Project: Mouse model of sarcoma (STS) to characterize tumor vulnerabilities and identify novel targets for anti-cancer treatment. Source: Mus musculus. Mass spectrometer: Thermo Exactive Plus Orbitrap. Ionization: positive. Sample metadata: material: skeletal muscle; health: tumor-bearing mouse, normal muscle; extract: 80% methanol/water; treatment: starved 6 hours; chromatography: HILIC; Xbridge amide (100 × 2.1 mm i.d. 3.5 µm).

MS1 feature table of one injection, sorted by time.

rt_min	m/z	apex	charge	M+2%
4.48	220.137	2.1e4	-	-
4.50	126.066	2.4e5	1	-
4.50	771.574	6.2e4	-	-
4.50	152.057	5.0e4	-	-
4.50	332.331	4.0e4	1	-
4.50	404.222	3.4e4	-	-
4.53	88.076	4.7e5	-	-
4.53	111.092	4.0e5	-	-
4.53	123.055	1.5e5	-	-
4.53	388.275	7.7e4	1	-
4.53	89.839	2.4e4	-	-
4.53	806.714	2.3e4	-	-
4.55	87.063	1.5e5	-	-
4.55	400.275	7.6e4	-	-
4.55	336.568	5.4e4	-	-
4.55	326.259	4.6e4	-	-
4.55	438.291	4.6e4	-	-
4.55	430.961	3.0e4	-	-
4.55	87.061	2.9e4	-	-
4.55	87.174	2.8e4	-	-
4.55	81.394	2.8e4	-	-
4.55	128.107	2.3e4	-	-
4.55	123.989	2.3e4	-	-
4.55	84.285	2.3e4	-	-
4.57	362.759	9.2e4	-	-
4.57	377.113	4.5e4	-	-
4.57	242.114	3.6e4	-	-
4.57	242.175	2.9e4	-	-
4.60	372.243	4.0e5	1	-
4.60	123.055	1.7e5	-	-
4.60	324.244	1.2e5	-	-
4.60	160.133	1.2e5	1	-
4.60	254.259	9.4e4	-	-
4.60	412.275	4.3e4	-	-
4.62	358.228	2.3e5	1	-
4.62	770.569	1.4e5	-	-
4.62	444.301	8.6e4	-	-
4.62	92.509	4.6e4	-	-
4.62	254.118	3.3e4	-	-
4.62	326.379	2.6e4	-	-
4.64	398.259	4.6e5	1	-
4.64	114.128	7.1e4	-	-
4.64	283.195	5.9e4	-	-
4.64	181.053	2.8e4	-	-
4.67	279.159	7.5e4	-	-
4.67	298.115	6.1e4	-	-
4.69	288.290	4.1e5	1	-
4.69	247.058	1.2e5	-	-
4.69	238.228	5.0e4	-	-
4.69	344.212	3.8e4	-	-
4.69	84.396	3.3e4	-	-
4.69	270.279	2.9e4	-	-
4.69	296.213	2.5e4	-	-
4.71	302.306	5.0e5	1	-
4.71	706.538	2.8e5	1	11
4.71	790.537	2.0e5	1	-
4.71	133.072	3.3e4	-	-
4.71	858.603	3.0e4	-	-
4.71	431.295	2.8e4	3	-
4.71	155.118	2.1e4	-	-
4.74	114.066	4.7e5	-	-
4.74	226.228	4.6e5	1	-
4.74	274.274	7.3e4	1	-
4.74	89.954	4.5e4	-	-
4.74	462.312	3.2e4	-	-
4.74	772.574	2.1e4	-	-
4.76	233.201	5.8e4	-	-
4.76	157.134	3.4e4	-	-
4.76	81.506	3.1e4	-	-
4.79	86.950	2.2e5	-	-
4.79	268.239	2.1e5	1	-
4.79	362.759	1.6e5	2	-
4.79	212.212	7.1e4	-	-
4.79	301.140	6.0e4	-	-
4.79	221.020	2.9e4	-	-
4.79	186.222	2.5e4	-	-
4.79	469.204	2.5e4	-	-
4.81	89.618	5.1e5	-	-
4.81	782.597	1.8e5	-	-
4.81	284.295	9.8e4	1	-
4.81	242.175	6.7e4	3	-
4.81	230.248	5.4e4	-	-
4.81	84.283	3.4e4	-	-
4.81	377.146	2.8e4	-	-
4.83	111.092	4.2e5	-	-
4.83	255.164	5.4e4	-	-
4.83	339.141	4.7e4	-	-
4.83	199.194	2.2e4	-	-
4.86	183.186	2.3e5	-	-
4.86	246.110	1.2e5	-	-
4.86	272.186	1.1e5	-	-
4.86	341.157	2.8e4	-	-
4.88	89.842	1.3e5	-	-
4.88	218.943	2.9e4	-	-
4.93	113.054	7.5e4	1	-
4.93	258.170	5.2e4	-	-
4.93	87.841	2.2e4	-	-
4.93	318.301	2.1e4	-	-
4.95	240.207	3.3e5	1	-
4.95	782.627	1.4e5	1	-
4.95	342.264	5.6e4	1	-
4.95	84.395	3.9e4	-	-
4.98	181.170	1.3e5	-	-
4.98	184.181	9.5e4	-	-
4.98	282.218	9.1e4	-	-
4.98	159.095	6.8e4	-	-
4.98	169.170	6.8e4	-	-
4.98	250.080	2.3e4	-	-
5.00	104.992	1.5e5	-	-
5.00	123.055	1.4e5	-	-
5.00	81.394	1.4e5	-	-
5.00	228.098	1.3e5	-	-
5.00	136.940	9.8e4	-	-
5.00	284.973	8.8e4	-	-
5.00	87.174	8.1e4	-	-
5.00	820.526	6.6e4	1	-
5.00	186.996	6.6e4	-	-
5.00	195.641	5.9e4	-	-
5.00	223.181	5.7e4	-	-
5.00	202.970	5.1e4	-	-
5.00	246.098	4.2e4	-	-
5.00	303.309	3.7e4	-	-
5.00	218.943	3.5e4	-	-
5.00	300.947	3.4e4	-	-
5.00	279.094	3.1e4	-	-
5.00	366.976	3.0e4	-	-
5.00	87.841	2.9e4	-	-
5.00	182.190	2.8e4	-	-
5.00	120.966	2.7e4	-	-
5.00	195.892	2.5e4	-	-
5.02	114.066	4.1e5	-	-
5.02	748.527	4.0e5	1	-
5.02	455.189	3.4e5	1	-
5.02	89.842	2.4e5	-	-
5.02	804.552	2.2e5	1	-
5.02	84.283	1.8e5	-	-
5.02	125.000	1.3e5	-	-
5.02	740.524	9.9e4	1	-
5.02	89.954	9.8e4	-	-
5.02	226.191	7.0e4	-	-
5.02	286.311	5.8e4	1	-
5.02	81.506	5.6e4	-	-
5.02	90.065	2.6e4	-	-
5.02	846.540	2.2e4	-	-
5.05	88.076	4.2e5	-	-
5.05	74.096	1.7e5	-	-
5.05	225.139	1.2e5	1	-
5.05	178.036	3.0e4	-	-
5.05	817.592	2.7e4	-	-
5.05	345.177	2.1e4	-	-
5.07	218.078	9.1e4	-	-
5.07	179.154	3.1e4	-	-
5.09	808.646	3.4e4	-	-
5.12	158.165	3.2e4	-	-
5.12	306.243	3.1e4	-	-
5.12	191.121	3.0e4	-	-
5.14	227.176	5.5e4	-	-
5.17	197.165	1.9e5	1	5
5.17	816.591	4.3e4	-	-
5.17	195.149	2.8e4	-	-
5.19	84.396	4.3e5	-	-
5.19	84.395	1.1e5	-	-
5.21	766.537	9.1e4	1	-
5.21	221.170	3.9e4	-	-
5.31	156.150	7.1e4	-	-
5.33	84.396	5.0e5	-	-
5.33	74.096	1.7e5	-	-
5.33	758.625	1.7e5	1	8
5.33	280.155	1.6e5	1	-
5.33	468.441	1.5e5	1	-
5.33	820.584	1.5e5	-	-
5.33	138.043	1.2e5	-	-
5.33	775.547	7.4e4	-	-
5.33	169.134	4.3e4	-	-
5.33	758.476	4.1e4	-	-
5.33	185.077	3.4e4	-	-
5.33	434.032	2.7e4	-	-
5.33	283.149	2.1e4	-	-
5.35	758.640	1.6e5	1	9
5.35	387.721	8.5e4	-	-
5.35	537.169	5.0e4	1	-
5.35	758.681	2.7e4	-	-
5.35	119.035	2.1e4	-	-
5.38	818.606	1.4e5	-	-
5.38	110.035	2.1e4	-	-
5.40	87.287	6.3e4	-	-
5.40	758.661	5.8e4	-	-
5.42	87.175	1.5e5	-	-
5.42	84.286	6.1e4	-	-
5.42	137.041	5.9e4	-	-
5.45	270.092	1.2e5	-	-
5.45	291.070	1.1e5	1	-
5.45	209.105	4.4e4	-	-
5.47	792.589	3.5e5	-	-
5.47	781.555	1.4e5	-	-
5.47	774.543	1.3e5	-	-
5.47	84.508	9.8e4	-	-
5.47	716.523	8.0e4	-	-
5.47	189.641	5.6e4	-	-
5.47	797.527	4.4e4	-	-
5.47	189.892	2.6e4	-	-
5.47	759.664	2.6e4	-	-
5.47	770.059	2.1e4	-	-
5.49	304.212	2.0e5	1	-
5.49	387.219	1.6e5	-	-
5.49	144.150	2.5e4	-	-
5.52	821.588	8.0e4	-	-
5.54	141.139	1.3e5	1	-
5.57	223.108	2.3e4	-	-
5.59	98.975	1.6e5	-	-
5.59	268.999	9.5e4	-	-
5.59	819.609	8.0e4	-	-
5.59	796.525	7.5e4	-	-
5.59	717.527	3.5e4	-	-
5.59	80.948	2.3e4	-	-
5.59	81.289	2.2e4	-	-
5.59	146.118	2.2e4	-	-
5.61	780.551	2.9e5	-	-
5.61	793.592	1.8e5	-	-
5.61	767.577	1.7e5	-	-
5.61	327.008	5.2e4	-	-
5.61	268.152	3.6e4	-	-
5.61	87.173	2.6e4	-	-
5.64	121.040	4.6e4	-	-
5.64	578.039	2.8e4	-	-
5.64	260.928	2.2e4	-	-
5.64	822.539	2.2e4	1	-
5.71	251.125	2.7e4	-	-
5.71	784.507	2.4e4	-	-
5.73	246.160	2.8e4	-	-
5.76	126.066	2.8e4	-	-
5.76	716.558	2.4e4	-	-
5.78	268.104	9.9e4	-	-
5.78	87.287	8.8e4	-	-
5.78	130.134	8.7e4	-	-
5.78	99.055	2.2e4	-	-
5.81	766.574	3.5e5	-	-
5.81	87.175	2.3e5	-	-
5.81	724.528	2.3e5	1	-
5.81	750.543	2.2e5	1	-
5.81	720.554	1.3e5	1	14
5.81	787.594	1.3e5	-	-
5.81	742.538	7.5e4	1	-
5.81	266.139	7.4e4	1	-
5.81	87.174	5.4e4	-	-
5.81	784.643	3.9e4	1	-
5.81	784.659	3.6e4	1	-
5.81	692.560	3.3e4	1	-
5.81	433.782	2.7e4	-	-
5.81	777.563	2.5e4	-	-
5.86	160.133	4.0e4	-	-
5.86	186.160	2.3e4	-	-
5.88	175.087	3.2e4	-	-
5.90	366.976	2.2e4	-	-
5.90	788.598	2.1e4	-	-
5.93	104.992	1.3e5	-	-
5.93	112.896	4.6e4	-	-
5.93	752.554	3.4e4	-	-
5.93	96.922	2.6e4	-	-
5.95	114.066	4.0e5	-	-
5.95	142.134	2.0e5	1	-
5.95	776.558	5.2e4	-	-
5.98	136.062	3.4e5	-	-
5.98	138.055	1.1e5	-	-
5.98	221.170	6.3e4	2	-
5.98	158.118	3.6e4	-	-
5.98	274.165	2.1e4	-	-
6.05	700.528	5.3e4	-	-
6.08	136.940	5.8e4	-	-
6.08	74.071	2.3e4	-	-
6.08	120.966	2.3e4	-	-
6.10	796.584	2.3e5	1	-
6.10	131.064	2.6e4	-	-
6.10	238.094	2.5e4	-	-
6.13	718.574	1.6e5	1	12
6.13	701.531	2.3e4	-	-
6.15	746.569	3.7e5	1	12
6.15	769.593	2.7e5	-	-
6.15	742.575	2.0e5	1	-
6.15	822.598	4.5e4	-	-
6.15	88.289	2.4e4	-	-
6.20	798.593	4.5e4	-	-
6.20	809.651	2.9e4	-	-
6.23	206.140	2.8e4	-	-
6.25	166.086	4.5e5	-	-
6.28	114.066	4.4e5	-	-
6.28	772.584	3.2e5	1	-
6.28	114.091	2.9e5	-	-
6.28	104.107	1.9e5	1	-
6.28	245.096	8.9e4	-	-
6.28	726.542	5.5e4	1	-
6.28	126.128	2.6e4	-	-
6.28	823.604	2.4e4	-	-
6.28	95.024	2.2e4	-	-
6.30	745.594	2.1e5	-	-
6.30	820.621	6.5e4	1	-
6.30	92.733	2.2e4	-	-
6.35	178.134	9.3e4	1	-
6.35	218.943	2.7e4	-	-
6.38	744.590	4.8e5	-	-
6.38	792.553	4.2e5	1	-
6.38	487.179	1.9e5	1	5
6.38	266.075	1.5e5	1	-
6.38	774.591	5.0e4	1	-
6.38	113.048	2.6e4	-	-
6.38	813.611	2.5e4	-	-
6.42	244.154	2.1e5	1	-
6.42	342.073	4.7e4	-	-
6.45	84.509	5.5e4	-	-
6.49	184.064	2.8e4	-	-
6.52	144.081	9.5e4	1	-
6.52	746.597	3.7e4	-	-
6.52	85.028	2.4e4	-	-
6.52	208.170	2.3e4	-	-
6.52	119.069	2.1e4	-	-
6.54	811.604	3.6e5	1	-
6.54	770.604	2.4e5	1	-
6.54	84.509	1.2e5	-	-
6.54	91.054	1.1e5	-	-
6.54	166.078	9.6e4	-	-
6.54	120.076	8.9e4	-	-
6.54	302.197	5.9e4	1	-
6.54	768.552	4.8e4	1	-
6.54	92.733	2.4e4	-	-
6.54	90.066	2.1e4	-	-
6.56	159.092	1.2e5	-	-
6.56	794.563	7.1e4	-	-
6.56	166.076	4.4e4	-	-
6.56	84.620	4.2e4	-	-
6.56	399.347	3.5e4	-	-
6.56	81.618	3.5e4	-	-
6.56	120.074	2.8e4	-	-
6.56	166.110	2.4e4	-	-
6.56	166.063	2.3e4	-	-
6.58	146.060	3.7e5	1	-
6.58	114.091	3.1e5	1	-
6.58	118.065	2.1e5	-	-
6.58	120.077	1.1e5	-	-
6.58	763.594	7.8e4	1	-
6.58	167.084	7.3e4	-	-
6.58	170.060	3.8e4	-	-
6.58	103.050	2.8e4	-	-
6.60	131.049	2.4e5	1	-
6.60	149.060	2.1e5	1	-
6.60	107.049	1.0e5	1	-
6.60	116.118	7.8e4	-	-
6.60	93.070	6.3e4	-	-
6.60	97.040	2.7e4	-	-
6.60	185.140	2.5e4	-	-
6.60	102.046	2.3e4	-	-
6.63	256.097	8.8e4	1	-
6.63	233.151	7.4e4	-	-
6.63	127.123	6.9e4	-	-
6.63	248.077	4.6e4	-	-
6.63	243.053	2.6e4	-	-
6.63	795.569	2.3e4	-	-
6.65	762.591	3.8e5	-	-
6.65	245.077	1.8e5	1	-
6.65	227.079	1.7e5	1	-
6.65	91.054	1.4e5	-	-
6.65	130.050	1.1e5	-	-
6.65	756.552	1.0e5	-	-
6.65	209.056	8.1e4	-	-
6.65	79.054	3.9e4	-	-
6.65	857.586	3.1e4	-	-
6.65	249.061	3.0e4	-	-
6.65	814.536	2.1e4	-	-
6.67	131.049	2.3e5	-	-
6.67	232.145	1.6e5	-	-
6.67	166.081	1.4e5	-	-
6.67	120.077	1.1e5	-	-
6.67	209.092	1.0e5	1	-
6.67	257.074	8.8e4	-	-
6.67	132.095	7.8e4	-	-
6.67	155.045	4.4e4	-	-
6.67	173.081	4.4e4	-	-
6.67	120.075	4.0e4	-	-
6.67	132.093	3.6e4	-	-
6.67	119.073	2.6e4	-	-
6.67	120.088	2.5e4	-	-
6.67	737.579	2.5e4	-	-
6.69	254.136	1.5e5	1	-
6.69	192.066	3.8e4	-	-
6.69	798.541	3.7e4	-	-
6.69	94.065	3.4e4	-	-
6.69	264.054	3.4e4	-	-
6.69	179.045	3.1e4	-	-
6.69	166.098	2.9e4	-	-
6.69	273.049	2.6e4	-	-
6.69	828.552	2.4e4	1	-
6.69	136.076	2.2e4	-	-
6.69	105.070	2.1e4	-	-
6.69	132.091	2.1e4	-	-
6.71	169.134	1.4e5	1	-
6.71	85.029	9.1e4	-	-
6.71	210.050	8.8e4	-	-
6.71	233.152	8.0e4	-	-
6.71	166.096	7.6e4	-	-
6.71	211.144	7.1e4	-	-
6.71	856.582	5.7e4	-	-
